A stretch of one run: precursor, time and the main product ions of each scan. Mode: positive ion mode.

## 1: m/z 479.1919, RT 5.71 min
* 144.0696|37%
* 183.0892|30%
* 233.0393|30%
* 238.0800|26%
* 240.1281|43%
* 240.2383|36%
* 263.0916|32%
* 287.1380|58%
* 297.1243|25%
* 299.1357|54%
* 300.2872|51%
* 301.1184|43%
* 303.1341|26%
* 343.1397|24%
* 349.2132|26%
* 359.0769|24%
* 359.9319|25%
* 404.0864|25%
* 419.8024|30%
* 450.1878|30%
* 460.1906|100%
* 463.2210|30%

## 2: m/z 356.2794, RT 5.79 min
* 85.0275|31%
* 86.0307|3%
* 97.1005|2%
* 121.1041|3%
* 136.1154|2%
* 147.1187|3%
* 165.0951|2%
* 177.1649|2%
* 205.0461|2%
* 216.0954|2%
* 219.0959|2%
* 242.1594|4%
* 243.0621|4%
* 266.9294|2%
* 268.9655|3%
* 272.1533|2%
* 297.2086|5%
* 310.8813|3%
* 322.2074|2%
* 331.3153|3%
* 338.8815|2%
* 356.2819|100%

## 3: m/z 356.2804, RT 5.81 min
* 80.0525|3%
* 85.0264|13%
* 86.0319|5%
* 113.1339|4%
* 123.0790|3%
* 148.1485|5%
* 150.1498|3%
* 151.0995|5%
* 160.1233|5%
* 189.9464|4%
* 210.8534|4%
* 213.1707|5%
* 238.1492|5%
* 285.1405|3%
* 287.1162|4%
* 297.1216|4%
* 297.2059|9%
* 321.2453|4%
* 332.1069|4%
* 339.2337|3%
* 351.0622|5%
* 356.2810|100%

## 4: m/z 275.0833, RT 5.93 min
* 88.0778|7%
* 119.0841|3%
* 137.1290|4%
* 138.9938|62%
* 140.9911|14%
* 141.1848|3%
* 148.0555|3%
* 150.0681|2%
* 163.0778|15%
* 173.0248|3%
* 180.0108|6%
* 191.0877|4%
* 203.0706|3%
* 217.0410|11%
* 220.9191|5%
* 233.0844|2%
* 239.1573|2%
* 255.9482|2%
* 256.2520|4%
* 257.0729|18%
* 269.1134|3%
* 275.0835|100%

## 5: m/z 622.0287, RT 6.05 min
* 98.1031|3%
* 104.1055|3%
* 159.0306|3%
* 173.1355|4%
* 227.9257|3%
* 228.1275|3%
* 232.9217|3%
* 243.9418|4%
* 248.9163|4%
* 269.9371|10%
* 274.9247|3%
* 309.9514|3%
* 353.9525|3%
* 393.9740|5%
* 415.9762|6%
* 417.1996|3%
* 455.9888|3%
* 457.9857|4%
* 475.9905|6%
* 540.0021|6%
* 558.0057|4%
* 622.0280|100%

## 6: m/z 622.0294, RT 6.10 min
* 120.0797|3%
* 182.9674|3%
* 208.9643|4%
* 225.9305|3%
* 245.9396|3%
* 248.9172|3%
* 268.9871|3%
* 269.9368|3%
* 274.9324|3%
* 287.9476|4%
* 290.9233|3%
* 329.9582|4%
* 331.9549|3%
* 351.9542|3%
* 393.9656|5%
* 413.9871|4%
* 456.0005|3%
* 475.9876|3%
* 477.9943|7%
* 540.0068|11%
* 558.0079|7%
* 622.0289|100%

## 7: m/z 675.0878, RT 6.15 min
* 124.9908|63%
* 126.0244|4%
* 138.9978|7%
* 143.0031|43%
* 161.0120|16%
* 179.0225|7%
* 357.0272|59%
* 358.0292|9%
* 359.0225|21%
* 359.2108|6%
* 360.0204|6%
* 361.0349|4%
* 375.0294|58%
* 376.0261|4%
* 377.0300|20%
* 378.0310|6%
* 379.0408|6%
* 393.0417|100%
* 394.0463|10%
* 395.0365|18%
* 608.0562|4%
* 675.0852|67%

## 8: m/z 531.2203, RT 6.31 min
* 82.0651|16%
* 145.0214|16%
* 162.9972|14%
* 177.0343|21%
* 309.1864|46%
* 310.1787|16%
* 313.2050|16%
* 316.8654|23%
* 353.2035|18%
* 355.1511|15%
* 355.1852|32%
* 356.1976|51%
* 364.7903|16%
* 395.3715|19%
* 437.2874|16%
* 440.1989|26%
* 477.0288|15%
* 494.1815|16%
* 508.0091|16%
* 515.3164|16%
* 529.2990|15%
* 531.2278|100%

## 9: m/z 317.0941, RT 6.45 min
* 105.0312|6%
* 149.0599|75%
* 150.0609|5%
* 154.0771|2%
* 163.0531|2%
* 164.0672|2%
* 181.0652|14%
* 182.0713|25%
* 183.0764|4%
* 210.8956|2%
* 217.0414|100%
* 218.0469|6%
* 219.0378|14%
* 233.0270|3%
* 317.0952|13%

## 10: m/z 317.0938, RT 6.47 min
* 83.0847|3%
* 93.0678|3%
* 95.0149|3%
* 105.0330|14%
* 147.1186|3%
* 148.9823|3%
* 149.0598|100%
* 150.0635|15%
* 151.0615|4%
* 179.0095|3%
* 181.0632|12%
* 182.0729|17%
* 183.0738|5%
* 186.9224|3%
* 217.0418|67%
* 218.0472|16%
* 219.0399|18%
* 233.0378|5%
* 257.0263|4%
* 283.1164|4%
* 315.1885|3%
* 317.0891|11%

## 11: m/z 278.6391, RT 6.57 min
* 79.0561|28%
* 97.1048|22%
* 104.1061|76%
* 124.9945|23%
* 131.0004|25%
* 136.9305|23%
* 137.0568|24%
* 145.0150|22%
* 154.9431|21%
* 157.9777|27%
* 161.1307|31%
* 162.9514|23%
* 180.9544|40%
* 184.0738|100%
* 192.9568|36%
* 195.9444|28%
* 198.9737|31%
* 205.0806|24%
* 236.9885|43%
* 240.0666|23%
* 240.0975|57%
* 269.1072|23%

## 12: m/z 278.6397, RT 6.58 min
* 84.0812|27%
* 86.0947|54%
* 104.1045|92%
* 105.0709|35%
* 107.0841|33%
* 110.9742|27%
* 133.0631|51%
* 140.0310|50%
* 162.0141|35%
* 162.9467|28%
* 180.9585|33%
* 184.0701|100%
* 192.1124|33%
* 198.9682|29%
* 209.1711|34%
* 223.1697|30%
* 228.0955|29%
* 241.1022|42%
* 244.0218|27%
* 247.1141|28%
* 252.0238|35%
* 254.9937|27%

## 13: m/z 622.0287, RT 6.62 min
* 104.1068|10%
* 105.1106|7%
* 159.1043|4%
* 217.1044|4%
* 223.9302|4%
* 245.9346|3%
* 246.9203|5%
* 248.9164|4%
* 249.9364|3%
* 291.1373|3%
* 311.9449|4%
* 329.9520|3%
* 342.1898|3%
* 393.9798|6%
* 415.9712|6%
* 505.2369|9%
* 539.9988|11%
* 541.0106|3%
* 558.0325|4%
* 564.3049|16%
* 565.3147|6%
* 622.0278|100%

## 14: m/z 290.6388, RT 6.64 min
* 104.1050|74%
* 115.9607|88%
* 118.9197|60%
* 129.0225|93%
* 131.0715|79%
* 156.9850|81%
* 184.0734|81%
* 194.0047|100%
* 205.0381|67%
* 215.0390|51%
* 222.0180|86%
* 223.1187|74%
* 235.0302|67%
* 240.1092|86%
* 245.9489|63%
* 255.0891|77%
* 269.1068|77%
* 273.0233|28%
* 288.1441|86%
* 288.9627|95%

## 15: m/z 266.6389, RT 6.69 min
* 86.0958|41%
* 104.1077|84%
* 109.0986|12%
* 112.9892|41%
* 118.9257|23%
* 124.9996|12%
* 131.0032|19%
* 135.9286|14%
* 136.9313|34%
* 147.1083|12%
* 162.9494|29%
* 172.9515|24%
* 181.0228|20%
* 184.0724|100%
* 189.9531|14%
* 192.9503|12%
* 210.9692|40%
* 217.7503|13%
* 228.9764|16%
* 240.1011|31%
* 246.1055|15%
* 258.0438|12%

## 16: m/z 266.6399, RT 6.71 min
* 104.1070|58%
* 106.0745|8%
* 107.0843|13%
* 112.9909|27%
* 131.0039|22%
* 135.9240|7%
* 136.9313|25%
* 154.9403|12%
* 162.9453|22%
* 180.9574|9%
* 184.0743|100%
* 205.0182|9%
* 207.9981|12%
* 228.9775|8%
* 240.0317|12%
* 240.1004|13%
* 251.1816|6%
* 258.0588|10%
* 258.1766|5%
* 261.1443|9%

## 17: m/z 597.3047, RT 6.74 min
* 121.0615|7%
* 164.9210|7%
* 193.0884|7%
* 194.0108|10%
* 235.2034|10%
* 274.9324|7%
* 291.8465|9%
* 333.2484|7%
* 337.2713|100%
* 338.2814|28%
* 340.2883|9%
* 368.0548|7%
* 369.1665|10%
* 371.1459|7%
* 375.1085|11%
* 406.3229|11%
* 419.0134|9%
* 449.2510|11%
* 527.2348|9%
* 537.4894|8%
* 548.2322|7%
* 594.3420|8%

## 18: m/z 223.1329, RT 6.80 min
* 91.0532|3%
* 93.0690|7%
* 120.0311|3%
* 123.0423|3%
* 135.0446|16%
* 146.1028|3%
* 148.0639|5%
* 149.0166|3%
* 153.0523|7%
* 155.9792|3%
* 157.0711|10%
* 163.1508|2%
* 165.0538|3%
* 165.1163|3%
* 166.0732|3%
* 167.0699|20%
* 168.0696|4%
* 193.1263|4%
* 202.0441|5%
* 209.0833|2%
* 212.0911|2%
* 223.1358|100%

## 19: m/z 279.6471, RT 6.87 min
* 86.0957|22%
* 87.0990|4%
* 93.0688|4%
* 95.0864|5%
* 104.1059|18%
* 112.9907|9%
* 118.9195|7%
* 119.0184|5%
* 124.9986|25%
* 136.9297|7%
* 139.0315|6%
* 162.9467|15%
* 166.0610|5%
* 180.9572|7%
* 181.0256|15%
* 184.0730|79%
* 185.0778|7%
* 192.9617|4%
* 198.9661|11%
* 210.9668|4%
* 240.1005|100%
* 241.1008|7%

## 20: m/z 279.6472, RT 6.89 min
* 86.0944|8%
* 99.9865|4%
* 104.1076|12%
* 112.9905|25%
* 118.9193|7%
* 119.0160|6%
* 125.0003|29%
* 133.0656|5%
* 149.0151|8%
* 161.1381|5%
* 162.9466|15%
* 166.0637|5%
* 181.0255|24%
* 184.0724|64%
* 185.0779|4%
* 210.0870|5%
* 221.0751|4%
* 228.9793|11%
* 240.0976|100%
* 241.1076|5%
* 257.1096|4%
* 258.0430|6%

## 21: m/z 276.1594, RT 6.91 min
* 146.0557|4%
* 154.9829|3%
* 160.0904|3%
* 161.1362|4%
* 172.1089|4%
* 186.0893|3%
* 198.9693|3%
* 202.1228|6%
* 203.1325|5%
* 204.1315|5%
* 220.0880|3%
* 234.9999|4%
* 235.1152|3%
* 237.9953|3%
* 240.0968|3%
* 246.1124|7%
* 260.0790|3%
* 260.1281|14%
* 261.1366|12%
* 262.1402|6%
* 274.2734|12%
* 276.1606|100%

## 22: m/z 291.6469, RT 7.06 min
* 86.0971|20%
* 91.0554|13%
* 93.0694|13%
* 104.1055|59%
* 107.0866|12%
* 112.9903|14%
* 118.9200|23%
* 125.0004|14%
* 136.9328|19%
* 147.1136|8%
* 162.9470|31%
* 166.0645|8%
* 180.9559|18%
* 184.0725|100%
* 185.0682|8%
* 192.9594|12%
* 198.9688|9%
* 210.9664|24%
* 240.0998|21%
* 246.9954|7%
* 249.1808|14%
* 258.0424|7%

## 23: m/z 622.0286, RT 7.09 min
* 104.1046|2%
* 139.1118|2%
* 185.9787|3%
* 228.9078|3%
* 243.9399|2%
* 265.9445|3%
* 267.9402|5%
* 269.9377|3%
* 274.9302|3%
* 287.9524|3%
* 289.9391|3%
* 331.9510|5%
* 351.9539|3%
* 353.9514|3%
* 363.2897|11%
* 393.9652|3%
* 415.9705|2%
* 455.9881|3%
* 475.9896|4%
* 477.9929|3%
* 540.0066|10%
* 622.0287|100%

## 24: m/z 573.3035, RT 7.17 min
* 98.9828|4%
* 109.0293|3%
* 124.9984|4%
* 146.9818|3%
* 155.0087|8%
* 184.0732|38%
* 239.2388|3%
* 313.2749|100%
* 314.2781|23%
* 315.2822|5%
* 335.0710|4%
* 393.2436|8%
* 394.2423|3%
* 401.2850|3%
* 459.2505|6%
* 518.3229|3%
* 537.2871|9%
* 538.2979|4%
* 555.2972|13%
* 556.3016|6%
* 570.3484|6%
* 571.3564|3%

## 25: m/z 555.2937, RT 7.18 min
* 95.0854|20%
* 104.1060|32%
* 109.1003|22%
* 118.9620|23%
* 146.9841|19%
* 155.0104|100%
* 184.0781|32%
* 236.2064|21%
* 313.2810|58%
* 314.2785|48%
* 317.0689|31%
* 337.1865|20%
* 337.2075|19%
* 361.1227|20%
* 367.0655|26%
* 370.8319|19%
* 393.2422|40%
* 399.1853|23%
* 401.2874|29%
* 474.1734|19%
* 509.2427|20%
* 529.0080|22%

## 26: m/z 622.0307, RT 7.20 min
* 86.0950|4%
* 164.8401|3%
* 184.0734|6%
* 188.1056|3%
* 208.9648|3%
* 211.9604|3%
* 225.9287|4%
* 229.9224|3%
* 247.9359|3%
* 248.9162|4%
* 287.9293|2%
* 290.9333|7%
* 294.0158|5%
* 309.9514|6%
* 329.9556|3%
* 371.9734|3%
* 502.2921|2%
* 540.0085|12%
* 558.0176|4%
* 620.2699|4%
* 620.3801|2%
* 622.0292|100%

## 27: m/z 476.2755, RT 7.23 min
* 109.1007|3%
* 120.9689|5%
* 125.1330|2%
* 195.0024|15%
* 219.1394|3%
* 234.9085|4%
* 235.1704|2%
* 243.1383|3%
* 289.1857|3%
* 299.1615|3%
* 308.9113|3%
* 313.2744|15%
* 313.3248|2%
* 353.2665|5%
* 405.1532|3%
* 415.2237|10%
* 416.6616|3%
* 433.2368|54%
* 434.2362|20%
* 442.6945|3%
* 459.3237|3%
* 476.2785|100%

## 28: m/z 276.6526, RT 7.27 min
* 104.1028|40%
* 112.9895|100%
* 118.9188|38%
* 136.9297|72%
* 162.9447|57%
* 167.0450|63%
* 172.9515|44%
* 184.0719|81%
* 192.9600|63%
* 200.8807|34%
* 209.1301|35%
* 211.9752|45%
* 225.0825|40%
* 226.1081|47%
* 239.2393|44%
* 240.0019|35%
* 240.0321|37%
* 258.0394|66%
* 261.2227|34%
* 269.1548|34%
* 272.9850|40%
* 275.0129|52%

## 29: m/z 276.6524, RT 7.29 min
* 85.0989|25%
* 118.9209|32%
* 125.0022|28%
* 130.0252|20%
* 130.9986|21%
* 136.9294|23%
* 137.9359|22%
* 138.1280|19%
* 148.0397|27%
* 154.9416|41%
* 160.9289|48%
* 162.9436|30%
* 163.0176|20%
* 166.1664|33%
* 172.9529|30%
* 184.0728|100%
* 185.0779|21%
* 215.0881|30%
* 228.9734|24%
* 233.2428|21%
* 258.8297|28%
* 259.0010|19%

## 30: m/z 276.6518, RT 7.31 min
* 87.0440|44%
* 91.0501|33%
* 95.0845|53%
* 128.9874|32%
* 135.0755|32%
* 136.9321|100%
* 139.0762|38%
* 154.9377|40%
* 162.9453|36%
* 172.0911|43%
* 176.9609|37%
* 178.9435|37%
* 181.0252|37%
* 184.0743|99%
* 209.1190|32%
* 210.9631|53%
* 232.0031|37%
* 233.0925|32%
* 236.9763|37%
* 239.2355|42%
* 242.0613|41%
* 268.1401|43%

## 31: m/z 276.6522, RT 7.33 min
* 85.1021|71%
* 86.0946|82%
* 99.9893|66%
* 109.0937|82%
* 118.9248|68%
* 123.1112|62%
* 127.0789|64%
* 147.1135|48%
* 149.1223|79%
* 157.8781|84%
* 184.0757|100%
* 195.0683|45%
* 195.1294|45%
* 201.1643|89%
* 209.1614|68%
* 214.9332|50%
* 221.1216|73%
* 238.9830|46%
* 240.0986|84%
* 246.1115|64%
* 255.9908|61%
* 275.1498|88%

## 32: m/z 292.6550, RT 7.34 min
* 81.0677|23%
* 86.0955|51%
* 104.1077|62%
* 109.1016|13%
* 112.9912|50%
* 118.9212|19%
* 125.0014|40%
* 130.9992|24%
* 135.9221|12%
* 136.9302|29%
* 149.0099|12%
* 154.9424|24%
* 162.9459|41%
* 166.0610|12%
* 172.9522|20%
* 180.9592|31%
* 184.0730|100%
* 198.9671|28%
* 210.9680|24%
* 228.9756|13%
* 240.0971|40%
* 254.9949|14%

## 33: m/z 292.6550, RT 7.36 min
* 79.0529|15%
* 81.0683|15%
* 86.0966|43%
* 93.0673|19%
* 104.1057|89%
* 112.9906|22%
* 124.9965|22%
* 130.9984|30%
* 136.9306|48%
* 154.9411|36%
* 158.0397|21%
* 162.9476|35%
* 175.0056|14%
* 180.9550|24%
* 184.0746|100%
* 192.9554|37%
* 208.0104|14%
* 210.9662|16%
* 226.0111|22%
* 240.0978|52%
* 246.9979|16%
* 284.1461|16%

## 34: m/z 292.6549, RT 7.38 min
* 83.0829|27%
* 94.0726|19%
* 95.0824|14%
* 104.1065|35%
* 105.1152|22%
* 110.9727|16%
* 113.9939|15%
* 125.0003|19%
* 149.0131|20%
* 155.0176|16%
* 162.9496|24%
* 175.0228|19%
* 180.9519|32%
* 184.0737|100%
* 185.0805|19%
* 192.9457|15%
* 201.0075|14%
* 208.0789|14%
* 229.0748|15%
* 239.7540|15%
* 240.1040|28%
* 246.9841|17%

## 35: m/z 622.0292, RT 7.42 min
* 104.1067|5%
* 107.0847|2%
* 168.0040|4%
* 184.0701|5%
* 222.7560|3%
* 229.0175|3%
* 245.9358|7%
* 265.0068|6%
* 267.9409|3%
* 283.0149|4%
* 289.1462|2%
* 309.9490|3%
* 311.0005|2%
* 311.9544|4%
* 331.9490|9%
* 441.2413|3%
* 475.9896|5%
* 540.0120|9%
* 558.0276|5%
* 619.2397|3%
* 620.2664|2%
* 622.0289|100%

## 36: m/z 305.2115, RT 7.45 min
* 118.9229|9%
* 133.0325|7%
* 136.9315|7%
* 153.0708|7%
* 159.1175|6%
* 161.0938|6%
* 178.0555|10%
* 180.1118|7%
* 184.0748|21%
* 203.1109|8%
* 217.1585|17%
* 219.1728|14%
* 228.9567|6%
* 232.1816|6%
* 235.1766|9%
* 249.1635|6%
* 255.9886|7%
* 263.2043|63%
* 264.2022|8%
* 271.1610|7%
* 303.2340|21%
* 305.2116|100%

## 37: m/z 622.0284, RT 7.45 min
* 93.0709|2%
* 118.9247|3%
* 120.0852|3%
* 228.9200|3%
* 247.9452|3%
* 265.0041|3%
* 270.9227|4%
* 283.0185|5%
* 287.9494|4%
* 289.9149|2%
* 289.9981|3%
* 292.9230|4%
* 323.1309|3%
* 339.2899|7%
* 353.9587|3%
* 363.2929|6%
* 441.2406|3%
* 457.2007|3%
* 540.0013|10%
* 558.0349|3%
* 611.4188|2%
* 622.0278|100%

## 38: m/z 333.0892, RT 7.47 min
* 80.9417|4%
* 104.1046|4%
* 110.9988|5%
* 121.0285|20%
* 138.9951|55%
* 140.9925|11%
* 157.0813|6%
* 233.0369|100%
* 234.0383|12%
* 235.0315|21%
* 236.0266|4%
* 239.2335|5%
* 274.1883|4%
* 291.1833|4%
* 292.1292|5%
* 294.2664|6%
* 301.1202|5%
* 304.7324|6%
* 311.1098|6%
* 314.6908|6%
* 331.1439|7%
* 333.0889|54%

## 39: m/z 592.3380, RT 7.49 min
* 104.1047|83%
* 122.0631|9%
* 124.9982|13%
* 146.9841|19%
* 170.9119|8%
* 171.9750|10%
* 184.0737|11%
* 239.0943|8%
* 371.3091|9%
* 380.1644|11%
* 420.2993|9%
* 425.0542|9%
* 448.7576|9%
* 452.6898|16%
* 507.4577|9%
* 519.7714|9%
* 530.3928|9%
* 533.2665|60%
* 534.2771|22%
* 544.7938|9%
* 561.2305|10%
* 592.3409|100%

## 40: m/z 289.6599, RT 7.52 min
* 91.0536|10%
* 104.1059|23%
* 112.9899|9%
* 121.1026|11%
* 124.9995|11%
* 135.1151|12%
* 140.9808|11%
* 159.0506|9%
* 168.9094|10%
* 184.0752|55%
* 196.9304|19%
* 198.9690|9%
* 205.1004|9%
* 237.9931|26%
* 240.1010|100%
* 256.0039|10%
* 257.0165|10%
* 265.2506|9%
* 271.1422|9%
* 274.0288|15%
* 279.3290|12%
* 281.1578|11%

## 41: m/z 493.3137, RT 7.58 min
* 86.0956|3%
* 104.1064|11%
* 124.9994|2%
* 127.0369|1%
* 142.0586|1%
* 155.0685|2%
* 163.0145|1%
* 166.0621|1%
* 184.0728|35%
* 185.0737|2%
* 224.2049|1%
* 244.1263|1%
* 258.1102|2%
* 313.2769|2%
* 339.3047|1%
* 381.1877|1%
* 476.2822|1%
* 478.3267|1%
* 479.3600|1%
* 493.3152|100%

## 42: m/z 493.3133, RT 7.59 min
* 86.0949|1%
* 104.1075|15%
* 105.1070|1%
* 125.0004|8%
* 166.0599|2%
* 166.9950|1%
* 184.0737|33%
* 185.0762|1%
* 188.0556|1%
* 196.1080|1%
* 230.1205|1%
* 258.1103|2%
* 313.2693|2%
* 337.2203|1%
* 381.1898|2%
* 454.3950|1%
* 460.7094|1%
* 478.3083|2%
* 479.3458|1%
* 491.2952|2%
* 491.3432|1%
* 493.3130|100%

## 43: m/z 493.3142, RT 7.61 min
* 86.0962|5%
* 104.1066|47%
* 117.9985|3%
* 125.0000|21%
* 140.0671|4%
* 166.0612|4%
* 184.0732|99%
* 185.0762|10%
* 188.0792|3%
* 208.1221|3%
* 222.1230|3%
* 234.2003|3%
* 258.1093|4%
* 259.7247|3%
* 286.1588|3%
* 313.2750|4%
* 380.1581|3%
* 475.6782|3%
* 478.3331|4%
* 491.2966|4%
* 491.3265|4%
* 493.3149|100%

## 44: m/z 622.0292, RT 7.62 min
* 140.0557|3%
* 155.0724|3%
* 185.9468|5%
* 205.0375|3%
* 214.9960|3%
* 221.9250|3%
* 228.9168|5%
* 243.9389|7%
* 245.9358|4%
* 246.9378|3%
* 287.9427|5%
* 290.9213|3%
* 392.6526|4%
* 393.9725|5%
* 455.9841|4%
* 475.9875|4%
* 491.2142|3%
* 540.0111|17%
* 558.0178|6%
* 619.3562|7%
* 620.4365|5%
* 622.0299|100%

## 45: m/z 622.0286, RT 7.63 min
* 186.9638|7%
* 226.9674|4%
* 227.9844|4%
* 229.9243|6%
* 247.9215|5%
* 248.9218|4%
* 268.9276|6%
* 269.9442|4%
* 272.9319|6%
* 331.9501|7%
* 351.9608|4%
* 352.0214|4%
* 365.1419|6%
* 392.6744|5%
* 401.1988|4%
* 445.2695|4%
* 455.9951|4%
* 475.9866|5%
* 540.0029|7%
* 558.0209|9%
* 583.1198|4%
* 622.0284|100%

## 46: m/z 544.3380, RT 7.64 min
* 86.0969|5%
* 104.1055|36%
* 124.9983|10%
* 146.9808|16%
* 184.0732|100%
* 290.1557|3%
* 339.2907|10%
* 339.6569|3%
* 349.2084|4%
* 367.2229|7%
* 368.2322|5%
* 371.2304|3%
* 453.2675|3%
* 485.1718|5%
* 485.2625|48%
* 486.2658|19%
* 507.4958|16%
* 509.9892|4%
* 514.8004|4%
* 525.2350|4%
* 541.3284|9%
* 544.3331|67%

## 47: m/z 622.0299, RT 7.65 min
* 147.0799|2%
* 184.0736|8%
* 186.9639|3%
* 227.9301|3%
* 232.9263|2%
* 248.9171|3%
* 267.9420|4%
* 269.9298|3%
* 289.9334|4%
* 290.9208|4%
* 309.9682|3%
* 349.2390|4%
* 365.1374|5%
* 391.9630|3%
* 393.9651|6%
* 422.1371|4%
* 475.9944|3%
* 477.9916|3%
* 478.9837|3%
* 540.0061|11%
* 558.0141|4%
* 622.0261|100%

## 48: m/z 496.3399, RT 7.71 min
* 86.0937|4%
* 104.1050|30%
* 105.1095|8%
* 124.1138|3%
* 125.0003|12%
* 138.0926|4%
* 166.0477|3%
* 167.0328|4%
* 184.0736|100%
* 185.0765|6%
* 199.0346|3%
* 209.0788|3%
* 313.2752|7%
* 320.3012|3%
* 329.0145|4%
* 339.2256|3%
* 387.7700|4%
* 459.2448|3%
* 478.3273|6%
* 493.3147|15%
* 494.3117|13%
* 496.3421|69%

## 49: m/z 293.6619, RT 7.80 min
* 81.0707|21%
* 86.0970|94%
* 93.0620|26%
* 95.0862|25%
* 98.9845|28%
* 121.0192|21%
* 136.9304|40%
* 139.0302|24%
* 149.0045|23%
* 162.9439|60%
* 179.0574|21%
* 184.0730|100%
* 185.0713|22%
* 195.0973|23%
* 228.9809|24%
* 239.1069|25%
* 240.0380|23%
* 252.1589|31%
* 257.0707|26%
* 259.2034|24%
* 277.2169|25%
* 285.1684|22%

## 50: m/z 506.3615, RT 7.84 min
* 86.0979|17%
* 104.1062|100%
* 105.1085|15%
* 124.9996|45%
* 149.0049|11%
* 184.0704|72%
* 265.1813|10%
* 289.1838|32%
* 305.0798|9%
* 309.1361|10%
* 336.2234|13%
* 366.1828|14%
* 378.6656|13%
* 409.3038|11%
* 413.2072|11%
* 447.1089|13%
* 461.3571|11%
* 463.3000|10%
* 478.3281|11%
* 503.3399|38%
* 504.3553|14%
* 506.3655|88%

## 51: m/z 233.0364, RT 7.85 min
* 84.9601|9%
* 99.9820|10%
* 121.0276|32%
* 122.0327|9%
* 138.9941|100%
* 140.9914|51%
* 152.9406|8%
* 158.0245|6%
* 171.0161|7%
* 185.0242|6%
* 185.9834|6%
* 190.9817|8%
* 197.0564|10%
* 209.0633|6%
* 209.1172|12%
* 210.2244|9%
* 223.0485|7%
* 233.0394|70%

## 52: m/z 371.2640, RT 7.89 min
* 76.9945|37%
* 83.0876|39%
* 90.9688|52%
* 123.1147|37%
* 133.0316|39%
* 133.0994|48%
* 134.1019|39%
* 141.1292|52%
* 149.1306|100%
* 161.0601|44%
* 163.1465|42%
* 173.0588|41%
* 184.0727|44%
* 217.1925|48%
* 234.9486|45%
* 248.1248|49%
* 254.9525|49%
* 267.9362|39%
* 331.3091|65%
* 351.2484|40%
* 353.2361|49%
* 369.2784|41%

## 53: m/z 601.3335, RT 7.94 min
* 83.0871|3%
* 86.0925|3%
* 95.0863|3%
* 104.1066|20%
* 117.0943|3%
* 125.0006|3%
* 184.0740|34%
* 185.0773|7%
* 271.1425|3%
* 299.1397|4%
* 313.1563|53%
* 314.1581|4%
* 315.1620|3%
* 340.2546|3%
* 341.2427|3%
* 341.3059|100%
* 342.3093|19%
* 343.3130|7%
* 427.3186|3%
* 549.0169|3%
* 598.3932|21%
* 599.3842|11%

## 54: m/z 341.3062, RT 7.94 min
* 81.0320|28%
* 95.0887|13%
* 96.0898|15%
* 121.0983|12%
* 122.1001|20%
* 137.1359|22%
* 143.0514|18%
* 149.0932|20%
* 172.9552|13%
* 195.1373|16%
* 205.1940|20%
* 240.0813|15%
* 264.0370|14%
* 283.2710|21%
* 285.1247|22%
* 301.1462|15%
* 305.2471|15%
* 306.2517|15%
* 321.6793|15%
* 323.2394|15%
* 323.2570|18%
* 341.3071|100%

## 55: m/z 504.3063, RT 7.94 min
* 86.0597|10%
* 104.1059|20%
* 111.0810|10%
* 118.9203|9%
* 120.9664|21%
* 124.9969|26%
* 182.0189|8%
* 185.0788|8%
* 208.0367|9%
* 210.0927|9%
* 229.0283|9%
* 309.1177|9%
* 337.2417|11%
* 341.3062|34%
* 355.2243|10%
* 395.7448|11%
* 459.3763|9%
* 461.2642|28%
* 462.2730|10%
* 501.3158|8%
* 502.2076|10%
* 504.3116|100%

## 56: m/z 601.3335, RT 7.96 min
* 81.0709|7%
* 104.1059|21%
* 105.1086|4%
* 124.9995|4%
* 184.0732|57%
* 185.0776|4%
* 204.1032|3%
* 313.1523|15%
* 341.2676|5%
* 341.3036|100%
* 342.3089|30%
* 343.3120|5%
* 353.9262|4%
* 433.6945|4%
* 500.7008|3%
* 538.9413|3%
* 568.2195|3%
* 580.3754|4%
* 581.3987|4%
* 583.3141|4%
* 598.3868|36%
* 599.3916|17%

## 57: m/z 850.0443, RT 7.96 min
* 184.0728|8%
* 211.9111|5%
* 227.9224|7%
* 245.9389|15%
* 248.9252|6%
* 258.0106|6%
* 275.9696|6%
* 327.0226|6%
* 376.0800|6%
* 419.1624|6%
* 497.2644|6%
* 544.9507|6%
* 562.3318|5%
* 599.8126|6%
* 675.9853|9%
* 770.9028|7%
* 779.2154|7%
* 802.3263|6%
* 807.9990|100%
* 808.9976|17%
* 810.0273|6%
* 850.0557|15%

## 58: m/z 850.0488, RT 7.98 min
* 155.9911|10%
* 175.9889|8%
* 182.9621|9%
* 197.0826|10%
* 245.9343|10%
* 250.9124|9%
* 267.0103|8%
* 284.9192|8%
* 357.9504|10%
* 359.9399|8%
* 367.1832|8%
* 525.3743|9%
* 543.9732|13%
* 693.3265|10%
* 703.7840|8%
* 723.4500|9%
* 782.5699|13%
* 808.0007|100%
* 809.0046|25%
* 816.1422|8%
* 848.0665|9%
* 850.0416|54%

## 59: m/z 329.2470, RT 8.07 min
* 95.0171|19%
* 95.0838|30%
* 97.1022|14%
* 98.9843|13%
* 107.0509|19%
* 125.0936|20%
* 133.0649|56%
* 137.0609|13%
* 147.0772|65%
* 149.0999|15%
* 161.0583|34%
* 161.0976|20%
* 175.0752|32%
* 184.0723|17%
* 213.1332|19%
* 240.0620|13%
* 240.0969|14%
* 245.0930|15%
* 290.1272|27%
* 311.1536|13%
* 327.2740|30%
* 329.2504|100%

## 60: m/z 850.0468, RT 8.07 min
* 183.9579|11%
* 184.0755|13%
* 189.1237|6%
* 190.9880|7%
* 205.0955|7%
* 248.9065|7%
* 266.9244|7%
* 319.9366|7%
* 341.3053|7%
* 341.9384|7%
* 426.1421|8%
* 431.9356|7%
* 441.2867|9%
* 482.3285|7%
* 515.4164|7%
* 546.3483|12%
* 563.9731|7%
* 676.0029|9%
* 771.3342|8%
* 808.0015|100%
* 809.0151|11%
* 850.0510|29%

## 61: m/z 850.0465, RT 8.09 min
* 136.0735|5%
* 167.9756|4%
* 228.9057|5%
* 241.0878|6%
* 341.3046|13%
* 345.2438|5%
* 437.3077|6%
* 478.2180|6%
* 482.3224|12%
* 487.2729|7%
* 499.2777|5%
* 543.9676|8%
* 546.3550|7%
* 547.3532|6%
* 691.8490|5%
* 696.0170|5%
* 707.1567|7%
* 717.2305|8%
* 760.9123|5%
* 808.0012|100%
* 809.0059|15%
* 850.0544|16%

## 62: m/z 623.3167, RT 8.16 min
* 104.1081|9%
* 145.0169|9%
* 166.0605|5%
* 176.9970|6%
* 184.0701|17%
* 240.0114|6%
* 244.9478|6%
* 245.9375|9%
* 272.9290|6%
* 283.0149|23%
* 287.9399|6%
* 311.9572|7%
* 316.1246|5%
* 331.9566|6%
* 341.3025|21%
* 374.6704|6%
* 393.9685|9%
* 443.2451|17%
* 461.2449|5%
* 471.3528|7%
* 540.0076|11%
* 623.3162|100%

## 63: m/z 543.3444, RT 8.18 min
* 86.0956|8%
* 104.1062|75%
* 105.1098|2%
* 146.9816|25%
* 162.9462|6%
* 184.0726|3%
* 341.3051|20%
* 342.3102|3%
* 443.2498|3%
* 487.2792|100%
* 488.2824|17%
* 506.3642|5%
* 513.8050|2%
* 543.3452|49%

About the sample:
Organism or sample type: Homo sapiens
Mass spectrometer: maXis 4G
Preparation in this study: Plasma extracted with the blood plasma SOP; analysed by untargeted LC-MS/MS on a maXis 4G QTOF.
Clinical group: liver cirrhosis
Material: blood plasma
Dataset: Nobel twin study blood plasma
Accession: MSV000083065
